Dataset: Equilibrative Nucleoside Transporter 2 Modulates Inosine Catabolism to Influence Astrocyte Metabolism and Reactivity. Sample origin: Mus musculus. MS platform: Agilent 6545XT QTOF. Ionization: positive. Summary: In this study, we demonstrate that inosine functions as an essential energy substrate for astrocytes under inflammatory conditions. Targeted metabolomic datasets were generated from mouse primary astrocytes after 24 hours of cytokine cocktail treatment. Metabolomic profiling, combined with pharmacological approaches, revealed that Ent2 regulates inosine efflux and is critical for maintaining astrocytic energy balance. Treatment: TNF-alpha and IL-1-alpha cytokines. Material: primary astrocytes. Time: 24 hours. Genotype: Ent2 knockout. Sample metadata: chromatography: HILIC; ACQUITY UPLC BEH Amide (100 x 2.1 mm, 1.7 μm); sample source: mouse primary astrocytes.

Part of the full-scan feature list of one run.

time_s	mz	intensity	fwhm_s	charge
373	689.068	3.9e2	3	-
373	206.055	3.1e2	3	-
374	307.083	8.3e2	6	-
374	130.050	8.1e2	7	-
374	446.134	3.1e2	5	-
374	142.142	2.7e2	7	-
374	84.045	1.2e3	8	-
374	183.101	3.1e2	8	-
375	657.121	7.6e2	6	-
375	695.076	4.5e2	5	-
375	337.141	3.9e2	7	-
375	375.098	7.5e2	15	-
375	180.998	5.3e2	15	-
375	359.124	4.1e2	12	-
375	463.316	3.3e2	6	-
376	105.954	5.5e2	18	-
376	156.148	3.0e2	13	-
377	103.955	1.4e3	34	-
377	137.097	3.2e2	6	-
377	119.087	2.9e2	5	-
377	437.302	3.6e2	21	-
377	99.099	3.4e2	14	-
377	165.054	3.2e2	10	-
378	153.091	3.7e2	17	-
378	152.070	3.0e2	5	-
379	196.877	4.1e2	12	-
379	73.085	3.7e2	5	-
379	629.243	6.0e2	4	-
379	218.859	3.6e2	12	-
380	581.186	1.1e3	3	-
380	85.065	4.2e2	12	-
380	205.035	3.3e2	3	-
380	543.927	5.7e2	4	-
380	123.117	3.8e2	19	-
380	429.240	3.3e2	44	-
381	505.971	1.2e3	4	-
381	82.065	8.8e2	100	-
381	90.935	6.0e2	25	-
381	124.076	4.3e2	18	-
381	521.946	8.3e2	4	-
381	101.060	4.3e2	22	-
381	527.953	3.5e2	3	-
382	147.113	1.3e3	8	-
382	413.213	8.7e2	5	-
382	143.154	3.9e2	13	-
382	67.055	3.3e2	7	-
382	56.049	2.9e2	6	-
383	95.024	7.2e2	4	-
383	164.929	2.6e2	10	-
384	165.054	3.0e2	15	-
384	183.148	3.6e2	3	-
384	251.982	2.9e2	12	-
385	320.218	5.6e2	7	-
385	127.075	4.0e2	15	-
385	102.091	3.0e2	5	-
385	203.222	5.7e2	6	-
386	144.138	5.2e2	8	-
386	73.085	4.8e2	5	-
386	153.138	3.9e2	38	-
386	246.156	1.3e3	7	-
386	223.977	8.6e2	81	-
386	463.317	3.5e2	24	-
386	95.060	3.1e2	5	-
387	437.097	3.6e2	18	-
388	258.110	4.7e2	7	-
388	115.076	3.3e2	5	-
388	545.977	1.6e3	6	-
388	583.933	6.5e2	5	-
388	111.044	3.3e2	5	-
389	561.952	9.6e2	6	-
389	98.975	5.8e2	60	-
389	567.959	5.1e2	6	-
389	359.124	3.4e2	8	-
390	113.046	6.4e2	10	-
390	152.070	3.7e2	20	-
390	140.056	5.3e2	14	-
391	152.057	3.7e2	5	-
391	154.085	3.3e2	3	-
391	182.080	7.1e2	12	-
392	124.086	3.3e2	20	-
392	108.080	3.2e2	3	-
392	132.076	4.4e2	81	-
392	196.878	3.9e2	9	-
393	123.055	4.2e2	27	-
393	123.117	2.9e2	5	-
394	100.076	8.1e2	9	-
394	95.060	2.8e2	5	-
394	200.095	9.3e2	8	-
394	240.171	4.5e2	5	-
396	113.115	3.3e2	3	-
396	94.065	3.0e2	5	-
396	251.982	3.6e2	20	-
396	172.181	2.6e2	11	-
396	85.065	2.5e2	3	-
397	81.913	6.9e2	37	-
397	176.875	4.3e2	49	-
397	139.075	4.2e2	63	-
397	107.086	3.2e2	16	-
398	101.060	3.3e2	15	-
399	147.113	1.1e3	6	-
399	129.102	8.4e2	10	-
399	127.075	3.4e2	26	-
399	180.904	4.7e2	45	-
400	109.064	4.6e2	13	-
400	434.261	5.5e2	9	2
400	142.142	3.3e2	15	-
400	140.126	3.2e2	3	-
401	138.066	6.5e2	49	-
401	196.877	3.7e2	17	-
402	125.071	4.2e2	93	-
402	421.329	2.7e2	8	-
404	195.138	3.6e2	7	-
404	55.054	5.8e2	26	-
405	124.076	4.3e2	12	-
405	183.108	3.6e2	3	-
405	101.108	3.1e2	3	-
405	237.194	2.5e2	6	-
405	143.117	3.3e2	10	-
405	137.097	3.2e2	4	-
406	160.901	1.3e3	104	-
408	195.122	3.2e2	7	-
409	244.147	6.6e2	22	-
409	117.102	1.1e3	6	-
409	263.171	5.0e2	26	-
409	111.080	4.1e2	5	-
410	100.076	1.4e3	8	-
410	142.032	6.7e2	18	-
411	203.223	9.1e2	63	-
411	128.070	4.0e2	23	-
411	310.186	3.1e2	3	-
411	325.161	4.5e2	7	-
411	155.070	4.0e2	50	-
411	375.098	3.2e2	6	-
412	262.177	1.5e3	23	-
412	425.362	2.6e2	4	-
412	230.132	4.6e2	18	-
412	101.060	3.6e2	14	-
413	142.142	3.9e2	25	-
413	110.096	7.7e2	177	-
413	152.070	4.2e2	30	-
413	164.929	2.7e2	8	-
414	96.081	7.1e2	112	-
414	262.128	2.9e2	5	-
414	218.859	2.3e2	4	-
415	147.169	4.8e2	61	-
415	107.086	3.6e2	3	-
415	128.126	3.2e2	4	-
415	199.132	3.7e2	5	-
416	187.144	6.6e2	12	-
416	143.089	4.9e2	10	-
416	227.186	3.7e2	19	-
416	291.184	5.1e2	19	-
417	143.154	5.3e2	63	-
417	153.138	4.6e2	61	-
417	115.076	3.5e2	13	-
417	124.086	3.3e2	22	-
417	182.081	4.0e2	16	-
419	137.097	3.2e2	5	-
419	359.123	3.2e2	7	-
420	179.128	3.6e2	5	-
420	427.377	3.2e2	9	-
421	130.142	5.5e2	65	-
421	121.040	3.8e2	15	-
421	157.169	3.3e2	4	-
422	172.181	2.8e2	12	-
422	124.076	4.2e2	4	-
423	725.004	3.3e2	4	3
423	156.147	2.6e2	3	-
423	251.982	4.4e2	21	-
423	85.066	3.3e2	5	-
423	463.317	2.9e2	12	-
424	216.226	1.1e3	151	-
425	158.118	5.6e2	8	-
425	129.102	4.7e2	10	-
425	123.055	3.4e2	7	-
426	115.076	4.1e2	6	-
426	107.086	3.5e2	13	-
426	139.075	5.1e2	41	-
426	250.987	4.3e2	48	-
426	137.097	3.4e2	8	-
426	130.123	3.1e2	5	-
427	119.087	3.2e2	16	-
427	111.044	2.7e2	9	-
427	140.126	3.1e2	7	-
428	111.080	5.1e2	21	-
428	239.114	5.0e2	13	-
428	143.117	3.1e2	7	-
428	109.076	5.2e2	83	-
429	200.094	8.2e2	5	-
429	153.091	4.1e2	63	-
429	90.935	3.4e2	2	-
430	159.168	1.1e3	52	-
430	99.099	2.9e2	8	-
431	113.060	4.8e2	74	-
431	195.138	3.0e2	5	-
431	212.095	2.8e2	10	-
432	726.365	1.1e3	5	-
432	847.256	5.9e2	5	3
432	1016.505	5.7e2	3	-
432	726.077	4.8e2	3	-
